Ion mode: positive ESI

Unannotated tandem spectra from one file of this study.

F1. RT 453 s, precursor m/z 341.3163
peak_list <- data.frame(Mz = c(341.3162),
  intensity = c(100))

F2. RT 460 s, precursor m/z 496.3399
peak_list <- data.frame(Mz = c(496.3398),
  intensity = c(100))

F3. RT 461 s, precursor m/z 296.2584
peak_list <- data.frame(Mz = c(296.2584),
  intensity = c(100))

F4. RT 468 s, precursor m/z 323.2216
peak_list <- data.frame(Mz = c(323.2216),
  intensity = c(100))

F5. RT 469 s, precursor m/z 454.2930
peak_list <- data.frame(Mz = c(454.2930),
  intensity = c(100))

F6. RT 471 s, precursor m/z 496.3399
peak_list <- data.frame(Mz = c(496.3399),
  intensity = c(100))

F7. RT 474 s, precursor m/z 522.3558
peak_list <- data.frame(Mz = c(522.3558),
  intensity = c(100))

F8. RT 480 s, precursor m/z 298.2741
peak_list <- data.frame(Mz = c(298.2741),
  intensity = c(100))

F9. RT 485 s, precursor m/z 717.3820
peak_list <- data.frame(Mz = c(717.3821),
  intensity = c(100))

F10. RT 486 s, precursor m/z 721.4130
peak_list <- data.frame(Mz = c(721.4131),
  intensity = c(100))

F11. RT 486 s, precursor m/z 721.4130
peak_list <- data.frame(Mz = c(74.0897, 95.9511, 365.3398, 721.4157),
  intensity = c(20, 18, 18, 100))

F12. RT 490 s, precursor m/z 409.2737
peak_list <- data.frame(Mz = c(409.2737),
  intensity = c(100))

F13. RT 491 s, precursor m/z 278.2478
peak_list <- data.frame(Mz = c(278.2478),
  intensity = c(100))

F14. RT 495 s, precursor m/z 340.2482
peak_list <- data.frame(Mz = c(340.2483),
  intensity = c(100))

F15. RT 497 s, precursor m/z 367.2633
peak_list <- data.frame(Mz = c(367.2633),
  intensity = c(100))

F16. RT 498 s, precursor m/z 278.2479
peak_list <- data.frame(Mz = c(278.2478),
  intensity = c(100))

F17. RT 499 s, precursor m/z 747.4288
peak_list <- data.frame(Mz = c(747.4290),
  intensity = c(100))

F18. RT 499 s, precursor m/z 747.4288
peak_list <- data.frame(Mz = c(61.0292, 67.0549, 74.0914, 91.0395, 95.0856, 97.0290, 107.0860, 469.2004, 519.2914, 747.4310),
  intensity = c(27, 27, 18, 17, 17, 28, 17, 23, 46, 100))

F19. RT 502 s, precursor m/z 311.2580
peak_list <- data.frame(Mz = c(311.2579),
  intensity = c(100))

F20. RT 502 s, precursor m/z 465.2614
peak_list <- data.frame(Mz = c(465.2613),
  intensity = c(100))

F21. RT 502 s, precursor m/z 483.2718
peak_list <- data.frame(Mz = c(483.2717),
  intensity = c(100))

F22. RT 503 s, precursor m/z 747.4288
peak_list <- data.frame(Mz = c(747.4290),
  intensity = c(100))

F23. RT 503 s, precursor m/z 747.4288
peak_list <- data.frame(Mz = c(61.0293, 74.0981, 79.0549, 85.0289, 91.0543, 93.0702, 119.0864, 412.9471, 469.2050, 747.4313),
  intensity = c(20, 16, 20, 22, 14, 16, 19, 15, 27, 100))

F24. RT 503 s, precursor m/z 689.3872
peak_list <- data.frame(Mz = c(689.3873),
  intensity = c(100))

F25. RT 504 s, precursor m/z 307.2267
peak_list <- data.frame(Mz = c(307.2267),
  intensity = c(100))

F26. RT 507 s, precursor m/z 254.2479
peak_list <- data.frame(Mz = c(254.2480),
  intensity = c(100))

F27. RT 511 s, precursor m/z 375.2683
peak_list <- data.frame(Mz = c(375.2683),
  intensity = c(100))

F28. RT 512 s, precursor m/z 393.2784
peak_list <- data.frame(Mz = c(393.2785),
  intensity = c(100))

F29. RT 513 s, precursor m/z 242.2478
peak_list <- data.frame(Mz = c(242.2478),
  intensity = c(100))

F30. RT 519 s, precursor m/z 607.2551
peak_list <- data.frame(Mz = c(606.2471, 607.2551),
  intensity = c(2, 100))

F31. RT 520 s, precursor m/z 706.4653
peak_list <- data.frame(Mz = c(706.4654),
  intensity = c(100))

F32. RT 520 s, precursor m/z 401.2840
peak_list <- data.frame(Mz = c(401.2840),
  intensity = c(100))

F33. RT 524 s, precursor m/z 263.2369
peak_list <- data.frame(Mz = c(263.2370),
  intensity = c(100))

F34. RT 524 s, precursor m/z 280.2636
peak_list <- data.frame(Mz = c(280.2636),
  intensity = c(100))

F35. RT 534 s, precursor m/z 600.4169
peak_list <- data.frame(Mz = c(599.4094, 600.4171),
  intensity = c(30, 100))

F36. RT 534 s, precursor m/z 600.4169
peak_list <- data.frame(Mz = c(107.0862, 131.0859, 203.1406, 221.1541, 237.1473, 303.1968, 352.2405, 466.3649, 520.3524, 600.4151),
  intensity = c(38, 38, 36, 100, 72, 44, 89, 37, 80, 81))

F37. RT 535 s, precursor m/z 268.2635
peak_list <- data.frame(Mz = c(268.2635),
  intensity = c(100))

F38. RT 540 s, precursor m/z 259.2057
peak_list <- data.frame(Mz = c(259.2057),
  intensity = c(100))

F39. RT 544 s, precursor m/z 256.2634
peak_list <- data.frame(Mz = c(256.2634),
  intensity = c(100))

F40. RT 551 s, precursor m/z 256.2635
peak_list <- data.frame(Mz = c(256.2635),
  intensity = c(100))

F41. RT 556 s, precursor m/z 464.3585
peak_list <- data.frame(Mz = c(464.3585),
  intensity = c(100))

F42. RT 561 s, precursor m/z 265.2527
peak_list <- data.frame(Mz = c(265.2529),
  intensity = c(100))

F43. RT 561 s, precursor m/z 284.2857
peak_list <- data.frame(Mz = c(282.2796),
  intensity = c(100))

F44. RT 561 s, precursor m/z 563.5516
peak_list <- data.frame(Mz = c(563.5517),
  intensity = c(100))

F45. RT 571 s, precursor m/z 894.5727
peak_list <- data.frame(Mz = c(894.5729),
  intensity = c(100))

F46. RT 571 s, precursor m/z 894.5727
peak_list <- data.frame(Mz = c(67.0550, 95.0498, 171.0804, 183.0809, 197.0957, 265.1587, 267.1740, 401.2479, 419.2580, 437.2687),
  intensity = c(10, 5, 29, 12, 10, 15, 6, 7, 8, 100))

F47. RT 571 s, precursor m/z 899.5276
peak_list <- data.frame(Mz = c(899.5280),
  intensity = c(100))

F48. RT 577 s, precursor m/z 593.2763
peak_list <- data.frame(Mz = c(593.2766),
  intensity = c(100))

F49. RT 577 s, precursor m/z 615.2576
peak_list <- data.frame(Mz = c(615.2575),
  intensity = c(100))

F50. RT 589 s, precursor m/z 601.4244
peak_list <- data.frame(Mz = c(600.4167, 601.4245),
  intensity = c(36, 100))

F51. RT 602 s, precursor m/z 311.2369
peak_list <- data.frame(Mz = c(311.2368),
  intensity = c(100))

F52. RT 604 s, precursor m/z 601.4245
peak_list <- data.frame(Mz = c(601.4246),
  intensity = c(100))

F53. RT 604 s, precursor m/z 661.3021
peak_list <- data.frame(Mz = c(661.3019),
  intensity = c(100))

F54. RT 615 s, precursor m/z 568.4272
peak_list <- data.frame(Mz = c(567.4202, 568.4273),
  intensity = c(41, 100))

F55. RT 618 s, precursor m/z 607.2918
peak_list <- data.frame(Mz = c(606.2837, 607.2917),
  intensity = c(1, 100))

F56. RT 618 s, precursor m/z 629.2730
peak_list <- data.frame(Mz = c(629.2723),
  intensity = c(100))

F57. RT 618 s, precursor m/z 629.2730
peak_list <- data.frame(Mz = c(66.0975, 83.1116, 525.5549, 610.9453, 629.2744),
  intensity = c(6, 6, 7, 7, 100))

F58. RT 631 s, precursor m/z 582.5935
peak_list <- data.frame(Mz = c(582.5936),
  intensity = c(100))

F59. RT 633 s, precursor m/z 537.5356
peak_list <- data.frame(Mz = c(537.5358),
  intensity = c(100))

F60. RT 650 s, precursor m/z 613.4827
peak_list <- data.frame(Mz = c(613.4828),
  intensity = c(100))
